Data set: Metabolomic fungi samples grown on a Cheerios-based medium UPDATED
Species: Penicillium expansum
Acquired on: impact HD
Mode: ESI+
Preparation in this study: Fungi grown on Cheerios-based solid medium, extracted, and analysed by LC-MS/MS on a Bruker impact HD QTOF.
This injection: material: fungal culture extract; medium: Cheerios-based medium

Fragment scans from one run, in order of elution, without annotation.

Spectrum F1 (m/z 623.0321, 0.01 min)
269.935	4
287.948	4
289.944	5
290.925	4
331.954	9
351.957	7
393.970	15
413.974	10
415.971	13
455.985	13
457.986	5
475.991	16
477.989	34
478.983	5
540.006	71
541.013	8
558.018	26
623.032	100

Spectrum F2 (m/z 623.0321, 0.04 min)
289.943	5
291.939	4
329.959	4
331.953	8
351.962	5
393.970	21
411.977	4
413.974	11
415.970	11
455.983	20
457.986	6
475.991	15
477.989	30
540.006	75
541.007	9
558.016	28
559.019	5
623.033	100

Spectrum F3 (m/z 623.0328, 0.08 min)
290.928	4
331.953	11
336.953	4
351.960	7
393.971	16
413.977	9
415.973	13
455.985	13
457.979	7
475.993	17
476.993	4
477.991	36
478.990	4
540.005	84
541.012	9
558.015	27
623.033	100

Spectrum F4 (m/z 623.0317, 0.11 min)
287.948	4
289.944	7
290.927	5
329.958	4
331.953	11
333.949	5
351.960	6
393.970	20
413.975	9
415.972	7
455.987	13
457.979	7
475.995	19
477.990	28
540.006	81
541.009	7
558.016	25
623.033	100

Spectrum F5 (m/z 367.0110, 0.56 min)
111.042	38
142.942	33
144.959	32
160.951	14
166.978	30
170.936	16
179.031	56
184.990	100
185.993	16
187.030	11
203.001	20
209.080	60
211.057	13
211.093	26
213.075	16
216.982	18
279.031	78
280.034	25

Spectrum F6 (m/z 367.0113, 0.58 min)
111.045	24
126.949	12
142.941	43
144.955	25
154.954	13
160.955	23
166.979	33
170.936	31
179.031	54
182.993	12
184.989	100
185.995	16
198.969	15
203.000	27
209.078	46
211.094	25
277.014	14
279.033	78

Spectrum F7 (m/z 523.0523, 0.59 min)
142.943	5
170.936	4
184.989	14
203.000	4
266.022	17
277.035	9
278.025	8
279.031	100
280.032	15
294.018	8
295.024	5
311.021	7
322.012	7
323.023	8
325.032	4
341.030	4
348.999	7
367.013	18

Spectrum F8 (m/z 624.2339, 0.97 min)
179.033	1
323.110	38
324.114	5
325.118	1
331.953	1
393.970	3
413.974	2
415.973	2
455.987	2
475.992	2
477.988	4
540.006	11
541.007	2
558.017	3
622.029	100

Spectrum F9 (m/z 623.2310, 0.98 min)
179.031	3
269.934	2
323.110	100
324.113	15
325.115	3
329.957	2
331.954	4
351.956	2
371.971	2
393.968	6
413.977	6
415.974	5
455.986	6
475.993	10
477.988	14
540.006	31
541.010	4
558.017	12

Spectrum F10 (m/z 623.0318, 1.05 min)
125.991	7
287.945	5
291.940	7
331.956	8
351.960	7
353.956	4
393.971	17
413.977	13
415.972	14
455.987	15
457.980	4
475.994	14
477.988	33
478.988	5
540.005	79
541.011	11
558.018	30
623.032	100

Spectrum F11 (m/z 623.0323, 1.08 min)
245.938	3
289.942	5
331.953	6
333.950	3
351.957	6
373.967	4
393.971	20
413.979	15
415.972	9
455.988	17
457.986	5
475.994	17
477.990	27
540.006	79
541.008	8
558.016	25
559.023	3
623.033	100

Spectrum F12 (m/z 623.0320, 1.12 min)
289.939	4
329.960	5
331.952	6
333.950	4
351.961	8
393.971	20
413.975	11
415.968	10
455.987	18
457.982	6
475.992	18
477.988	29
540.005	90
541.009	9
558.018	32
623.032	100

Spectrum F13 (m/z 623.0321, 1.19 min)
269.938	4
287.946	4
331.952	14
351.960	5
373.963	6
393.968	20
413.975	16
415.974	12
455.986	15
457.984	6
475.996	18
477.990	33
540.005	82
541.004	10
558.017	25
623.031	100

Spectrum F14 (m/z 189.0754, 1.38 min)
78.035	5
80.048	4
92.049	7
104.050	12
109.065	6
120.042	12
123.079	5
131.972	3
148.039	100
149.042	9

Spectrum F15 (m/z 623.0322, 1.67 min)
269.938	4
287.948	5
289.943	4
329.958	5
331.955	6
351.960	7
353.953	5
393.971	18
413.976	13
415.972	11
455.987	16
457.980	6
475.993	21
477.988	28
540.006	82
541.010	11
558.016	26
623.033	100

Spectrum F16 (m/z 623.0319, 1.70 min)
269.938	3
289.945	6
290.925	4
331.954	10
351.959	7
353.958	4
393.968	17
413.975	10
415.974	9
455.986	17
457.983	7
475.993	18
477.988	26
540.005	79
541.007	8
558.017	25
623.031	100

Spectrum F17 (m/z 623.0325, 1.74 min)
287.946	5
289.943	6
331.950	8
351.960	8
371.970	5
373.963	5
393.970	22
413.976	14
415.977	11
455.985	12
457.984	5
475.994	21
477.990	34
478.994	5
540.005	90
541.011	11
558.017	35
623.032	100

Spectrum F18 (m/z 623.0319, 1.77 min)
269.935	5
289.945	4
290.926	5
331.954	7
351.959	7
352.944	4
393.972	15
395.970	4
413.977	13
415.970	11
455.987	14
475.994	17
477.991	28
478.986	5
540.006	81
541.007	10
558.016	29
623.032	100

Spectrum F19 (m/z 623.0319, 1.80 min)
287.947	4
289.943	5
331.955	5
351.957	7
353.956	5
393.969	13
395.966	4
413.977	9
415.973	7
455.987	12
457.981	4
475.996	17
477.989	25
478.990	4
540.005	75
541.007	9
558.016	23
623.033	100

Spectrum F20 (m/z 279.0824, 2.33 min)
95.050	8
95.086	2
109.053	2
117.069	2
120.080	3
123.043	100
123.080	3
124.046	5
124.085	4
137.060	2
145.064	3
163.037	2
173.092	2
187.114	2
217.048	2
221.118	3
233.080	2
261.063	26

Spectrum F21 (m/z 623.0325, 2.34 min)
279.073	7
291.941	5
331.954	11
351.959	8
393.971	15
413.975	13
415.975	9
455.985	17
457.985	4
475.994	10
477.990	31
478.986	4
540.006	83
541.008	12
558.015	30
623.034	100

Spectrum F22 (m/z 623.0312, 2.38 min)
279.074	4
289.945	5
290.928	4
329.958	4
331.953	9
351.962	6
373.962	4
393.970	20
413.978	10
415.973	15
455.984	16
457.985	5
475.992	17
477.988	35
540.006	86
541.007	10
558.016	29
623.031	100

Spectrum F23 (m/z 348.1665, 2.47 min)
99.043	5
101.023	4
111.042	7
135.028	8
148.035	6
152.057	100
153.051	10
163.036	3
164.053	3
181.078	5
202.109	3
227.035	2
234.097	4
237.102	3
262.090	4
280.105	55
281.109	11
293.139	4

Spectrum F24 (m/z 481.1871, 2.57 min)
169.044	8
195.109	7
209.076	7
223.095	10
225.112	20
235.089	9
237.109	12
239.126	7
241.097	100
242.096	14
253.137	7
263.078	42
265.105	9
267.118	19
279.122	10
281.135	9
295.117	8
343.135	8

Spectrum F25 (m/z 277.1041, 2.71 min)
97.065	5
103.052	5
120.079	37
123.079	11
151.038	10
161.059	10
163.074	8
185.097	7
189.054	100
190.060	10
191.069	41
201.047	6
215.071	9
217.050	15
219.065	7
221.117	7
233.081	10
261.076	20

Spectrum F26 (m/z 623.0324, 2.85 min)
289.943	5
291.936	5
319.149	8
323.147	5
331.950	9
353.157	5
393.970	21
413.977	13
415.972	14
455.988	19
457.985	6
475.992	27
477.989	37
478.985	4
540.006	93
541.008	9
558.016	31
623.032	100

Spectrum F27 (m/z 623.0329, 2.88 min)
183.063	13
289.943	8
291.938	5
331.957	8
341.158	8
351.963	7
353.955	5
373.968	7
393.969	20
413.978	13
415.968	5
455.987	17
475.992	18
477.987	26
540.006	82
541.011	8
558.016	26
623.031	100

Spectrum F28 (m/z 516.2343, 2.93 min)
135.103	5
163.135	10
164.140	4
176.144	3
296.128	8
314.141	9
337.193	8
355.198	3
365.186	27
366.189	7
383.197	78
384.199	18
385.203	4
423.230	7
469.234	100
470.238	34
471.240	6
516.233	6

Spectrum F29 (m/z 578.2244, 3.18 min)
350.134	27
407.170	11
420.142	10
421.150	21
422.154	9
424.197	11
447.131	54
448.136	42
464.151	13
476.133	24
492.151	83
493.158	100
494.160	25
509.155	65
510.157	21
549.258	22
561.220	18
578.226	39

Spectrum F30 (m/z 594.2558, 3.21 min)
242.141	11
364.114	100
365.117	19
421.151	40
422.156	15
438.178	59
439.182	17
477.142	11
490.172	11
494.167	36
495.171	11
503.192	12
531.188	10
545.228	21
546.230	11
548.215	20
563.238	66
564.242	29

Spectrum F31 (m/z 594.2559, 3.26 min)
320.089	6
361.138	6
364.114	26
421.150	14
438.177	16
447.130	10
492.151	100
493.155	37
494.163	17
544.219	8
545.225	8
546.205	5
548.213	6
561.222	61
562.225	23
563.236	21
564.241	9
592.241	7

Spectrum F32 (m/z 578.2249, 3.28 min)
306.108	9
346.104	17
347.159	5
403.140	11
420.166	13
424.161	6
433.150	11
476.156	12
477.158	5
478.172	100
479.176	32
480.180	6
530.240	10
532.219	5
545.228	9
546.232	6
547.242	51
548.245	16

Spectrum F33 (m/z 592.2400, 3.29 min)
320.088	6
321.118	4
361.138	5
404.120	3
421.150	3
438.141	5
447.129	16
448.136	7
464.156	4
492.151	100
493.155	33
494.159	7
544.218	8
546.198	5
561.222	44
562.225	17
563.229	3
592.240	4

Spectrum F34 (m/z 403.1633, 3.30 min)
163.061	6
214.122	7
234.069	6
234.088	9
235.096	7
261.077	100
262.083	37
263.092	24
264.098	7
278.103	10
280.082	6
289.072	81
290.077	23
306.099	10
318.075	11
334.094	39
335.099	13
386.162	6

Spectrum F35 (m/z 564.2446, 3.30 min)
264.096	14
318.134	14
334.104	69
374.118	22
391.141	35
392.147	22
406.154	15
408.168	42
434.149	20
462.143	100
463.145	37
464.156	30
477.143	14
514.214	17
515.213	17
531.211	26
533.230	28
534.229	15

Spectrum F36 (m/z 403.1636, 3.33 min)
162.029	7
163.061	7
214.122	7
234.089	10
235.098	8
261.077	100
262.084	37
263.092	23
264.098	7
278.104	9
289.072	84
290.077	25
306.098	11
318.074	12
319.081	7
320.114	9
334.094	38
335.099	12

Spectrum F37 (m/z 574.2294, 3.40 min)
302.078	8
303.108	6
403.141	7
411.109	6
418.150	5
420.131	7
429.119	55
430.123	19
446.146	10
456.131	5
458.123	4
474.141	100
475.145	40
476.151	11
526.208	10
528.188	6
543.211	34
544.213	12

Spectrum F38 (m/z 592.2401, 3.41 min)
320.089	9
443.100	6
444.102	16
445.107	8
447.129	15
448.135	6
488.119	14
489.123	49
490.130	25
491.136	6
492.151	100
493.155	33
494.161	6
544.217	6
558.195	18
559.199	11
561.222	35
562.225	15

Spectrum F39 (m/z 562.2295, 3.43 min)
290.078	10
291.106	6
295.145	7
331.128	6
374.111	4
389.124	5
391.140	5
408.131	6
417.118	38
418.125	12
434.146	8
462.141	100
463.145	32
464.149	7
514.208	11
516.187	7
531.212	27
532.215	9

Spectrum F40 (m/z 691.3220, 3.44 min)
120.080	25
211.111	10
255.138	19
257.153	13
267.149	15
295.144	100
296.147	19
297.149	10
299.164	14
301.143	7
315.159	9
317.174	32
318.178	6
319.154	7
335.186	10
343.154	8
361.165	14
379.175	6

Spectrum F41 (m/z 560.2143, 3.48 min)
288.097	7
290.078	13
291.114	17
329.148	7
415.107	12
415.139	23
416.145	7
434.146	7
458.112	8
460.161	100
461.166	36
462.144	34
463.154	8
512.226	7
514.208	7
529.232	40
530.236	14
531.222	7

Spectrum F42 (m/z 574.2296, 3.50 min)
113.059	8
139.038	8
141.054	15
289.072	11
334.093	30
335.101	18
390.193	8
403.162	29
404.166	11
429.119	30
430.124	13
474.141	100
475.147	40
476.154	20
478.134	8
526.209	9
543.212	35
544.215	16

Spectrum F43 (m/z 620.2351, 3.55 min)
348.087	6
349.113	5
389.132	6
466.136	5
475.124	20
476.131	8
488.154	5
492.151	4
520.146	100
521.150	35
522.154	9
540.004	5
572.214	8
574.194	5
589.216	45
590.220	18
591.224	4
620.236	4

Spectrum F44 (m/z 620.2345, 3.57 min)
348.087	7
349.113	5
389.133	6
432.116	4
449.144	4
466.135	6
475.124	20
476.131	8
492.151	5
520.146	100
521.150	36
522.155	9
572.213	8
574.193	5
589.217	41
590.220	16
591.223	3
620.236	3

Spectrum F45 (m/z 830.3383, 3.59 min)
148.039	1
165.054	1
202.050	5
203.143	2
257.119	2
386.173	2
390.255	4
404.182	2
418.249	11
419.253	3
524.227	3
542.239	100
543.242	26
544.242	4

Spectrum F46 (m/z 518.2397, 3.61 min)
130.064	3
193.072	5
198.127	6
265.134	3
291.111	3
293.128	5
303.109	3
319.103	7
320.112	25
321.119	82
322.123	16
323.126	2
448.162	5
450.177	90
451.180	23
452.181	4
516.263	2
518.240	100

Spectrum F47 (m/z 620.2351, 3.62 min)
265.134	12
293.128	32
348.081	9
393.969	13
413.976	9
455.986	11
475.125	18
475.993	16
476.129	8
477.988	22
518.201	9
520.147	100
521.150	32
522.154	12
540.006	56
558.016	19
589.221	38
590.232	12

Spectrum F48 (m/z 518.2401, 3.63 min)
191.056	8
192.063	9
193.071	9
210.128	29
211.130	5
258.112	85
259.115	15
319.104	5
326.176	65
327.179	17
334.131	9
402.194	6
448.162	8
450.178	100
451.181	27
452.182	5
462.179	5
518.241	59

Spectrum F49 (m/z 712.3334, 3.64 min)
148.039	2
187.150	2
202.050	6
278.101	1
292.117	8
293.124	1
334.094	1
403.163	2
404.182	1
420.266	6
421.271	2
568.256	9
569.261	3
584.248	2
652.312	2
709.266	1
710.275	1
712.334	100

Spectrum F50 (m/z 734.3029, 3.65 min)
320.116	10
389.183	13
390.189	10
418.250	7
420.266	100
421.270	24
546.192	7
589.195	16
590.200	6
633.200	6
634.214	47
635.218	23
636.217	9
688.262	6
701.269	6
703.285	32
704.288	14
734.309	14

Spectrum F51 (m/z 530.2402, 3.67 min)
191.056	9
192.063	13
193.071	25
198.128	9
210.127	24
270.113	55
271.116	9
322.130	23
333.119	9
334.129	12
338.176	34
339.179	9
390.193	29
462.178	100
463.181	29
464.190	10
500.231	8
530.241	59

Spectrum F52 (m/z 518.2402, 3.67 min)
192.062	24
193.069	39
210.127	33
258.113	91
259.119	13
289.142	82
290.143	13
319.104	28
319.144	19
320.111	16
322.129	15
326.176	71
327.181	25
448.163	52
450.178	100
451.178	28
516.230	44
518.243	60

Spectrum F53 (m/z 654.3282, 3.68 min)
115.073	6
123.040	7
137.058	7
202.052	8
209.078	10
289.141	13
322.130	7
346.127	6
405.191	8
459.151	7
482.216	13
510.254	8
551.238	12
586.196	12
588.210	22
589.216	10
590.228	12
654.327	100

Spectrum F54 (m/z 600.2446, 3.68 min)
148.039	31
202.051	38
209.077	12
289.141	100
290.143	19
293.129	9
334.093	9
335.096	10
372.159	8
462.143	9
502.170	10
503.177	9
504.187	19
522.213	9
542.234	10
573.230	7
573.254	8
600.251	15

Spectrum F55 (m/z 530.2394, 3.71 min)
141.054	18
192.062	12
193.071	54
194.074	6
198.127	9
270.112	27
271.114	7
322.130	66
323.131	14
334.132	7
338.175	23
390.192	100
391.197	27
432.168	8
462.177	66
463.180	16
464.190	7
530.241	27

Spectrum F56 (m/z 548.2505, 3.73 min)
198.127	6
236.102	5
320.110	5
321.118	8
332.111	6
333.118	8
349.115	5
350.121	19
351.130	45
352.134	7
448.161	100
449.165	23
450.175	8
480.188	62
481.191	18
517.231	19
518.237	8
548.250	71

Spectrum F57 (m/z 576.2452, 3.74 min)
193.071	5
198.127	5
322.131	6
347.097	6
349.114	2
377.108	4
378.117	13
379.125	42
380.127	7
381.129	2
390.193	2
474.143	2
476.155	5
508.183	73
509.186	19
510.187	4
544.218	2
576.245	100

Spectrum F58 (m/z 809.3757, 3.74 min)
231.100	27
245.080	7
259.097	100
260.100	16
277.109	10
283.132	8
285.114	10
299.128	81
300.132	14
317.138	12
327.160	14
390.193	12
405.191	12
427.173	42
428.179	12
484.233	97
485.234	22
556.255	10

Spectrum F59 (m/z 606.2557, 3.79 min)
334.104	13
335.133	5
375.154	5
418.138	5
452.155	7
461.145	26
462.153	10
478.172	6
504.226	8
506.167	100
507.170	35
508.174	8
558.235	11
559.235	5
560.215	6
573.294	5
575.238	29
576.244	10

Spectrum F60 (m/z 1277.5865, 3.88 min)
299.088	2
419.207	13
420.211	7
421.213	2
441.189	100
442.193	23
443.194	4
859.389	7
860.393	3
